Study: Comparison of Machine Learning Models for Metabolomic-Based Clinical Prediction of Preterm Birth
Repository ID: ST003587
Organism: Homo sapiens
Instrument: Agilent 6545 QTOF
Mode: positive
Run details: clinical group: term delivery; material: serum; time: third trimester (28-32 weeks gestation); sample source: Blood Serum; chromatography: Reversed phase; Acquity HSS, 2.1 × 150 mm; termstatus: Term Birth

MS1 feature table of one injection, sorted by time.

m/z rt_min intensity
421.109 12.05 7.0e2
432.330 12.05 6.8e2
487.338 12.05 6.7e2
415.304 12.05 5.2e2
90.976 12.06 1.3e3
491.368 12.06 5.2e2
326.161 12.06 1.0e3
533.379 12.06 8.6e2
461.321 12.06 5.3e2
394.148 12.06 4.8e2
537.338 12.07 1.1e3
507.363 12.07 5.8e2
485.110 12.08 9.4e2
507.291 12.08 8.5e2
475.337 12.09 6.0e2
443.331 12.16 5.0e2
103.955 12.17 2.1e3
124.087 12.18 1.2e3
118.122 12.20 8.0e2
564.386 12.20 6.2e2
453.153 12.20 5.8e2
123.091 12.21 1.2e3
458.186 12.21 5.4e2
374.213 12.22 7.4e2
586.429 12.23 6.1e2
563.353 12.24 1.9e3
373.210 12.25 3.4e3
585.335 12.25 5.0e2
441.199 12.25 1.1e3
509.379 12.26 6.8e2
379.137 12.26 6.2e2
311.150 12.28 1.9e3
535.395 12.28 5.9e2
467.275 12.32 1.5e3
520.580 12.32 7.7e2
114.956 12.33 5.7e2
100.956 12.33 9.3e2
85.941 12.33 5.7e2
809.500 12.36 7.0e2
515.368 12.36 4.8e2
362.169 12.36 3.5e3
429.153 12.37 9.7e2
451.301 12.37 6.5e2
487.337 12.37 6.1e2
349.210 12.38 2.1e3
140.068 12.38 1.5e3
417.197 12.38 1.2e3
491.366 12.38 5.2e2
557.378 12.38 5.0e2
687.387 12.39 5.2e2
535.395 12.41 1.1e3
508.579 12.41 5.4e2
381.203 12.42 9.9e2
576.330 12.43 5.3e2
101.964 12.44 6.3e2
143.959 12.44 2.6e3
99.968 12.44 1.1e3
139.987 12.44 9.0e2
654.330 12.44 7.4e2
145.954 12.45 1.1e3
637.303 12.45 9.9e2
126.967 12.45 7.0e2
98.961 12.45 2.8e3
140.995 12.45 8.9e2
115.964 12.46 6.5e2
548.393 12.47 1.6e3
525.317 12.48 3.3e3
340.165 12.48 9.1e2
451.301 12.48 8.4e2
568.564 12.48 8.1e2
140.068 12.49 1.7e3
343.221 12.49 9.6e2
507.363 12.49 6.9e2
529.346 12.49 4.9e2
463.337 12.50 3.2e3
393.197 12.50 1.1e3
281.247 12.50 1.1e3
491.368 12.50 6.9e2
425.134 12.50 6.4e2
375.225 12.50 5.7e2
489.353 12.50 2.7e3
559.394 12.50 2.0e3
513.352 12.50 1.8e3
485.320 12.50 1.7e3
405.153 12.50 1.5e3
90.976 12.50 1.4e3
437.192 12.50 1.4e3
325.210 12.50 1.1e3
515.368 12.50 1.1e3
353.264 12.50 9.7e2
461.321 12.50 8.7e2
473.141 12.50 7.0e2
303.229 12.50 6.7e2
581.375 12.50 6.0e2
533.379 12.50 5.9e2
475.337 12.50 5.2e2
263.236 12.50 4.9e2
539.367 12.50 4.8e2
303.153 12.51 1.5e3
707.374 12.51 9.9e2
579.359 12.51 8.5e2
633.467 12.51 6.3e2
541.383 12.51 6.2e2
583.392 12.51 6.1e2
517.384 12.51 5.8e2
507.302 12.51 4.9e2
561.410 12.51 1.7e3
511.335 12.51 1.1e3
553.343 12.52 6.4e2
407.148 12.52 5.5e2
531.362 12.52 2.1e3
635.484 12.52 9.6e2
341.159 12.52 7.3e2
487.338 12.53 2.4e3
509.319 12.53 1.1e3
640.343 12.53 5.1e2
381.203 12.55 9.6e2
577.368 12.55 5.1e2
477.353 12.57 7.7e2
98.961 12.60 2.3e3
143.959 12.61 2.2e3
376.317 12.62 6.8e2
126.967 12.62 6.6e2
145.954 12.62 9.3e2
140.995 12.62 8.2e2
114.956 12.62 5.8e2
85.941 12.62 4.8e2
186.980 12.63 1.7e3
548.611 12.63 5.8e2
99.968 12.64 1.1e3
243.884 12.66 9.7e2
100.956 12.66 8.0e2
284.910 12.68 6.3e2
536.611 12.70 6.1e2
366.192 12.70 5.0e2
487.337 12.73 6.2e2
307.262 12.74 5.1e2
489.352 12.74 4.8e2
502.351 12.75 7.7e2
561.410 12.76 1.2e3
574.408 12.77 9.0e2
535.323 12.78 5.1e2
558.397 12.79 6.1e2
502.387 12.85 3.3e3
479.311 12.86 7.4e2
469.387 12.91 2.0e3
514.445 12.91 1.9e3
516.367 12.91 5.6e2
521.418 12.93 1.1e3
584.486 12.96 1.6e3
605.376 12.97 1.5e3
535.333 12.97 9.5e2
542.385 12.97 8.5e2
613.367 12.97 7.8e2
591.385 12.98 3.5e3
537.410 12.98 2.5e3
489.353 12.98 2.2e3
559.393 12.98 1.5e3
541.383 12.98 1.4e3
519.306 12.98 1.2e3
543.399 12.98 8.7e2
509.321 12.98 7.3e2
633.468 12.98 5.1e2
519.400 12.98 4.9e2
565.381 12.98 4.8e2
511.334 12.98 1.1e3
401.134 12.99 8.0e2
371.161 12.99 5.4e2
535.395 12.99 5.2e2
279.228 12.99 5.1e2
90.976 12.99 2.5e3
437.192 12.99 1.4e3
301.210 12.99 8.2e2
493.324 13.00 1.3e3
449.140 13.00 8.1e2
675.377 13.00 6.8e2
515.368 13.00 2.2e3
586.502 13.00 1.2e3
243.941 13.01 1.3e3
537.350 13.01 8.0e2
158.964 13.02 2.3e3
539.367 13.02 7.1e2
469.325 13.02 5.0e2
107.966 13.02 1.1e3
517.384 13.02 7.3e2
395.219 13.07 3.4e3
146.980 13.09 2.1e3
98.961 13.09 9.2e2
186.980 13.09 6.7e2
469.387 13.09 5.1e2
105.953 13.09 4.9e2
406.328 13.09 3.2e3
184.985 13.09 1.7e3
103.955 13.09 1.2e3
514.444 13.09 1.2e3
294.937 13.11 5.8e2
535.333 13.12 1.1e3
639.455 13.12 1.0e3
515.366 13.13 7.0e2
613.441 13.13 5.5e2
617.472 13.13 2.4e3
493.324 13.13 7.8e2
511.335 13.13 5.1e2
90.976 13.14 1.9e3
489.353 13.14 1.2e3
327.225 13.14 7.4e2
457.325 13.14 6.8e2
305.243 13.14 6.1e2
557.377 13.14 1.6e3
495.340 13.14 5.7e2
711.406 13.14 4.9e2
475.155 13.14 4.8e2
589.442 13.15 2.2e3
615.457 13.15 1.7e3
140.068 13.15 1.4e3
541.384 13.15 8.7e2
618.476 13.15 7.7e2
407.168 13.15 7.3e2
543.400 13.15 7.1e2
427.150 13.15 6.9e2
637.439 13.15 5.9e2
517.384 13.15 1.1e3
463.374 13.15 1.1e3
611.424 13.15 8.4e2
539.366 13.15 6.6e2
517.347 13.16 7.7e2
558.470 13.16 5.1e2
485.356 13.16 4.8e2
675.377 13.17 6.2e2
423.343 13.17 5.1e2
339.181 13.19 1.2e3
383.205 13.19 4.8e2
578.403 13.23 5.5e2
341.177 13.24 5.2e2
409.233 13.36 7.3e2
430.912 13.49 5.0e2
409.234 13.50 1.1e3
411.229 13.50 4.9e2
365.134 13.66 1.3e3
337.103 13.66 4.9e2
483.306 13.71 1.8e3
146.980 13.87 3.5e3
103.955 13.89 2.0e3
243.884 13.94 2.3e3
286.905 13.95 6.9e2
245.879 13.95 8.4e2
412.319 14.02 5.0e2
284.910 14.03 1.4e3
494.564 14.09 5.3e2
542.476 14.12 2.2e3
640.549 14.12 2.0e3
639.455 14.12 7.2e2
382.223 14.13 1.2e3
541.382 14.13 5.8e2
341.197 14.13 9.2e2
450.210 14.13 6.4e2
424.253 14.14 2.2e3
460.267 14.15 1.2e3
413.264 14.46 5.2e2
105.953 14.48 8.9e2
393.296 14.52 8.5e2
388.210 14.57 5.5e2
629.233 14.59 7.9e2
607.250 14.60 7.7e2
583.252 14.61 6.8e2
284.114 14.61 1.3e3
581.237 14.61 7.2e2
283.107 14.62 7.3e2
642.191 14.62 5.4e2
299.138 14.63 2.7e3
643.185 14.63 7.0e2
641.188 14.64 1.7e3
185.988 14.71 1.3e3
339.343 14.72 9.8e2
147.952 14.72 6.9e2
126.967 14.72 2.8e3
74.937 14.72 4.8e2
252.972 14.73 6.8e2
285.911 14.73 5.9e2
116.952 14.74 1.6e3
286.905 14.74 1.4e3
117.959 14.74 1.1e3
86.941 14.74 5.8e2
101.964 14.75 2.1e3
91.008 14.75 2.1e3
162.944 14.75 1.3e3
70.495 14.75 6.1e2
115.964 14.76 2.9e3
141.983 14.76 1.7e3
128.963 14.76 1.3e3
87.936 14.76 1.2e3
92.503 14.76 1.2e3
71.990 14.76 6.9e2
75.945 14.76 6.8e2
125.972 14.76 6.7e2
160.948 14.76 3.0e3
245.879 14.76 2.1e3
84.945 14.76 1.4e3
92.005 14.76 1.1e3
78.999 14.76 1.0e3
142.991 14.77 1.7e3
111.020 14.77 1.4e3
138.980 14.77 1.1e3
57.934 14.77 8.9e2
102.954 14.77 6.5e2
112.018 14.77 6.3e2
205.969 14.77 6.3e2
71.492 14.77 5.2e2
85.941 14.77 2.9e3
124.964 14.77 2.2e3
113.947 14.77 7.4e2
116.971 14.77 5.9e2
614.533 14.85 1.1e3
317.267 14.87 1.4e3
655.423 14.87 1.1e3
263.236 14.87 5.5e2
281.247 14.88 3.3e3
653.426 14.88 3.1e3
299.257 14.88 1.0e3
597.506 14.88 5.0e2
395.219 14.95 4.8e2
654.429 14.97 9.7e2
619.489 14.97 3.2e3
651.423 14.99 6.1e2
